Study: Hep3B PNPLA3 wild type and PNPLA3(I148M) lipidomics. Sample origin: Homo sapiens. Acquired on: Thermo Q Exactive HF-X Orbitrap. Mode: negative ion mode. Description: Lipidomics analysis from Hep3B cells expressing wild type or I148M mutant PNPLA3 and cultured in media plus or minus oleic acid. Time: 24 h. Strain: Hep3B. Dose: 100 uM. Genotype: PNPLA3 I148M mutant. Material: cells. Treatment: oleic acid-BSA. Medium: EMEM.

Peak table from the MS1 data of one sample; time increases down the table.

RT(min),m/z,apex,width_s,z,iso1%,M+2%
9.57,660.4615,1.1e5,16,1,40,-
9.57,666.4928,7.0e4,7,1,37,-
9.59,733.5032,4.8e4,9,1,52,-
9.65,1021.2222,6.7e4,6,1,46,-
9.65,1019.2232,6.0e4,5,1,80,-
9.65,813.5452,4.4e4,6,-,-,-
9.66,874.5610,2.5e5,15,1,56,21
9.66,818.5559,5.7e4,20,-,-,-
9.66,730.5038,4.5e4,10,-,-,-
9.66,854.4970,4.3e4,7,-,-,-
9.68,951.2353,7.1e4,5,1,61,78
9.68,540.3885,4.7e4,5,-,-,-
9.68,922.4843,4.5e4,5,-,-,-
9.70,299.9190,2.0e5,96,-,-,-
9.70,911.5083,5.8e4,9,-,-,-
9.70,406.1847,4.1e4,30,-,-,-
9.71,780.5178,1.9e5,7,1,53,-
9.71,1038.6596,7.3e4,5,-,-,-
9.73,1225.7404,2.1e5,6,1,69,35
9.73,925.5068,1.9e5,5,-,-,-
9.73,573.4161,1.6e5,9,1,55,-
9.73,993.4928,7.1e4,4,-,-,-
9.73,212.8813,5.5e4,31,-,-,-
9.73,302.8285,4.7e4,7,-,-,-
9.73,960.5198,4.0e4,8,-,-,-
9.73,234.9292,3.7e4,10,-,-,-
9.74,1339.7349,2.5e5,7,1,79,34
9.74,869.5266,1.2e5,10,1,45,-
9.74,804.4807,9.7e4,9,-,-,-
9.74,681.6149,5.6e4,10,-,-,-
9.75,765.5768,1.6e5,11,1,47,-
9.75,693.4714,1.1e5,6,-,-,-
9.75,893.5350,7.1e4,18,-,-,-
9.75,794.5579,7.0e4,7,-,-,-
9.75,937.5135,5.8e4,9,-,-,-
9.75,775.6168,5.0e4,15,-,-,-
9.75,1407.7239,3.7e4,9,-,-,-
9.77,686.4766,3.2e5,6,1,37,-
9.77,409.3113,4.3e4,7,-,-,-
9.79,842.5166,3.0e5,21,-,-,-
